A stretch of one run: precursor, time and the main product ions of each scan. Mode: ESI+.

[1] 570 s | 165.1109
strong (>30%): 124.085 165.113
medium (5-30%): 148.085
weak (<5%): 126.007

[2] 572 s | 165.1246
strong (>30%): 124.085
medium (5-30%): 84.041

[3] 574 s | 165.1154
strong (>30%): 124.085 148.084

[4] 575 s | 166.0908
strong (>30%): 124.088 148.085
medium (5-30%): 149.065
weak (<5%): 83.066

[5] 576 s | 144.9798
strong (>30%): 104.045 121.966 144.982
medium (5-30%): 88.114 103.949 131.960

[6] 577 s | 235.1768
strong (>30%): 235.180
medium (5-30%): 86.095 152.013 169.026 189.109
weak (<5%): 164.122 168.039 191.016 194.114

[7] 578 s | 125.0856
strong (>30%): 124.086
medium (5-30%): 125.088
weak (<5%): 124.311 124.557 124.747 125.256

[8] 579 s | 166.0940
strong (>30%): 166.096
medium (5-30%): 124.087
weak (<5%): 85.039 151.016

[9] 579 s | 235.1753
strong (>30%): 86.101 105.004 110.082 132.987 148.010 168.037
medium (5-30%): 190.027 233.166

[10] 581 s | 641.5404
strong (>30%): 641.531
medium (5-30%): 137.109
weak (<5%): 188.913 219.175 231.095 254.952 329.111 497.017 519.181 531.392 532.434 571.435 639.515

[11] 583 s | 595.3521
strong (>30%): 537.393 538.401
medium (5-30%): 80.946 189.109 258.172 284.816 326.315 396.314 411.361 433.346 515.219 539.407 592.572 593.606 595.354
weak (<5%): 257.170 500.907 530.516 538.297

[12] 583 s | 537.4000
strong (>30%): 537.396
weak (<5%): 277.209 282.274 328.339 359.203 370.204 389.185 427.162 473.239 478.387 489.809 492.512 498.292

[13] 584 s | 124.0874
strong (>30%): 124.087
medium (5-30%): 123.091
weak (<5%): 123.051 124.038

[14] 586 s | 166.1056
strong (>30%): 80.949 124.087
medium (5-30%): 110.098 125.078

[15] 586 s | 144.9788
strong (>30%): 103.953 104.046 121.966 144.982
medium (5-30%): 103.044 122.965 123.962
weak (<5%): 121.994

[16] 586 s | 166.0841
strong (>30%): 124.087
medium (5-30%): 125.084 163.078

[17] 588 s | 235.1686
strong (>30%): 86.097 105.001 109.000 151.105 178.136 191.022

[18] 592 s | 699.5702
strong (>30%): 699.580
weak (<5%): 117.092 165.112 175.134 195.149 231.161 233.166 237.121 254.288 255.160 258.114 263.021 291.222 293.135 297.096 307.145 326.992 359.189 382.983 385.197 446.998 532.226 552.017 583.396 607.394 621.430 692.471 696.193

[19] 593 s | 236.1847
strong (>30%): 86.095 169.034 190.014 190.094 236.185
medium (5-30%): 104.011 148.011 168.034 191.017 213.950

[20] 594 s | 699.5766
strong (>30%): 699.580
weak (<5%): 117.095 127.082 173.082 175.150 232.162 234.183 235.981 255.161 264.178 283.012 313.199 359.210 385.261 387.248 429.283 533.373 617.964 630.562 633.468 637.103 659.014 661.046 681.479 682.425 696.614 696.676 697.477

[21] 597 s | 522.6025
strong (>30%): 522.595
medium (5-30%): 298.351 520.569
weak (<5%): 147.018 164.117 211.088 270.316 271.316 353.127 363.996 375.226 402.036 449.228 483.361 503.015 519.254 520.283

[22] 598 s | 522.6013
strong (>30%): 522.597
medium (5-30%): 270.320 520.578
weak (<5%): 212.037 271.331 298.330 315.187 351.971 355.051 365.204 519.470 519.889

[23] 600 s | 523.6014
strong (>30%): 523.596
medium (5-30%): 245.109 270.311 313.904 493.336 520.584
weak (<5%): 204.968 268.295 296.328 298.354 316.073 380.981 385.190 400.256 507.513 519.437 521.591 521.620

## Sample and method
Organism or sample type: Homo sapiens
Instrument: maXis
Preparation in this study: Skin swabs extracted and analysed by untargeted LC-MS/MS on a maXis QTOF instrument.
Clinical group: psoriasis
Material: skin swab
Dataset: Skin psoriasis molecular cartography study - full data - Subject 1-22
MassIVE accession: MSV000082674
